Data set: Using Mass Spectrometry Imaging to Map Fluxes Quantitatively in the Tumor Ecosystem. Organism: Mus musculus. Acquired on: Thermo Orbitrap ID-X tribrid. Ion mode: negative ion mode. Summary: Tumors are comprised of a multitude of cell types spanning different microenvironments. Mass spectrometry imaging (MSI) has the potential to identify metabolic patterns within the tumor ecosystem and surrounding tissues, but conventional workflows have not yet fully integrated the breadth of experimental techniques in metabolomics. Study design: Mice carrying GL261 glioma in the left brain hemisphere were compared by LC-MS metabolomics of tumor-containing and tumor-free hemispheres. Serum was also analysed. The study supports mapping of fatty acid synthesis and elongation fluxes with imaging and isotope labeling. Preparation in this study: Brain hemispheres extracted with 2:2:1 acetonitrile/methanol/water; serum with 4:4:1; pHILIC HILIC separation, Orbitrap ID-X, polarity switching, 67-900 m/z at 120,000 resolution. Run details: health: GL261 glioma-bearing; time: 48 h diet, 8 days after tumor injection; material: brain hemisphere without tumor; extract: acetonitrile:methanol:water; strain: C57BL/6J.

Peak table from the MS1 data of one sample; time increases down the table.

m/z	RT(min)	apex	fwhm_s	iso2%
559.814	13.24	3.4e3	14	-
416.899	13.24	3.3e3	17	-
171.960	13.24	3.0e3	14	-
718.758	13.24	2.8e3	14	-
181.009	13.24	2.4e3	18	-
665.778	13.24	2.3e3	14	-
242.944	13.24	2.2e3	33	-
268.918	13.24	2.1e3	14	-
230.948	13.24	2.1e3	14	-
348.388	13.24	1.9e3	16	-
453.851	13.24	1.9e3	12	-
401.370	13.24	1.8e3	17	-
482.872	13.24	1.8e3	16	-
579.810	13.24	1.8e3	12	-
280.895	13.24	1.6e3	16	-
402.883	13.24	1.5e3	16	-
204.968	13.24	1.5e3	10	-
256.913	13.24	1.4e3	16	-
347.886	13.27	2.6e4	17	-
150.962	13.27	2.4e4	16	-
99.006	13.27	1.9e4	19	-
204.971	13.27	1.9e4	16	-
218.921	13.27	1.3e4	23	-
190.955	13.27	1.2e4	12	-
202.953	13.27	1.0e4	16	-
612.794	13.27	9.6e3	14	-
163.994	13.27	8.5e3	8	-
479.832	13.27	6.5e3	17	-
296.919	13.27	4.1e3	17	-
128.980	13.27	3.4e3	14	-
362.891	13.27	2.7e3	17	-
99.043	13.27	2.5e3	17	-
100.002	13.27	2.2e3	18	-
638.781	13.27	2.0e3	10	-
146.966	13.27	2.0e3	14	-
685.777	13.27	1.9e3	12	-
309.951	13.27	1.9e3	16	-
124.983	13.27	1.7e3	18	-
468.842	13.27	1.7e3	12	-
127.001	13.27	1.3e3	19	-
188.937	13.31	2.5e4	10	12
96.988	13.31	2.0e4	12	-
84.991	13.31	1.8e4	18	-
138.999	13.31	5.8e3	16	-
98.022	13.31	5.6e3	19	-
173.495	13.31	5.3e3	25	-
87.009	13.31	4.7e3	12	-
143.033	13.31	1.7e3	31	-
638.774	13.31	1.4e3	17	-
95.980	13.34	6.8e3	10	-
160.949	13.34	5.9e3	8	-
182.931	13.34	5.0e3	10	-
182.005	13.34	1.7e3	21	-
101.981	13.34	1.6e3	19	-
168.973	13.37	2.7e3	8	-
130.087	13.37	2.5e3	14	-
278.900	13.37	2.5e3	31	-
228.958	13.37	2.0e3	19	-
642.780	13.37	1.9e3	12	-
204.913	13.40	2.4e4	8	-
182.931	13.40	2.3e4	6	-
416.842	13.40	1.2e4	10	-
138.941	13.40	8.7e3	8	-
93.019	13.40	4.9e3	25	-
408.855	13.40	4.2e3	10	-
355.873	13.40	3.9e3	8	-
401.850	13.40	3.7e3	6	-
522.807	13.40	3.6e3	6	-
375.869	13.40	3.3e3	12	-
456.834	13.40	2.9e3	8	-
146.966	13.40	2.4e3	10	-
179.056	13.40	1.9e3	51	-
628.772	13.40	1.8e3	8	-
78.967	13.40	1.7e3	18	-
310.878	13.44	1.7e4	10	-
350.870	13.44	1.3e4	10	-
288.896	13.44	3.9e3	10	-
75.009	13.44	3.6e3	69	-
284.898	13.44	3.3e3	10	-
380.851	13.44	2.9e3	10	-
516.799	13.44	1.6e3	8	-
246.904	13.44	1.4e3	10	-
178.934	13.47	8.7e3	12	-
274.887	13.47	8.7e3	10	-
118.958	13.47	8.4e3	6	-
366.844	13.47	6.5e3	8	-
432.816	13.47	5.6e3	8	-
85.030	13.47	4.3e3	23	-
340.859	13.47	3.2e3	10	-
266.914	13.47	2.7e3	10	-
206.911	13.47	2.6e3	12	-
80.965	13.47	2.4e3	14	-
314.880	13.47	1.9e3	10	-
110.025	13.47	1.3e3	52	-
260.880	13.50	1.9e4	10	-
326.851	13.50	1.3e4	8	-
105.936	13.50	1.2e4	25	-
114.980	13.50	8.8e3	8	-
180.952	13.50	8.4e3	14	-
88.040	13.50	5.3e3	16	-
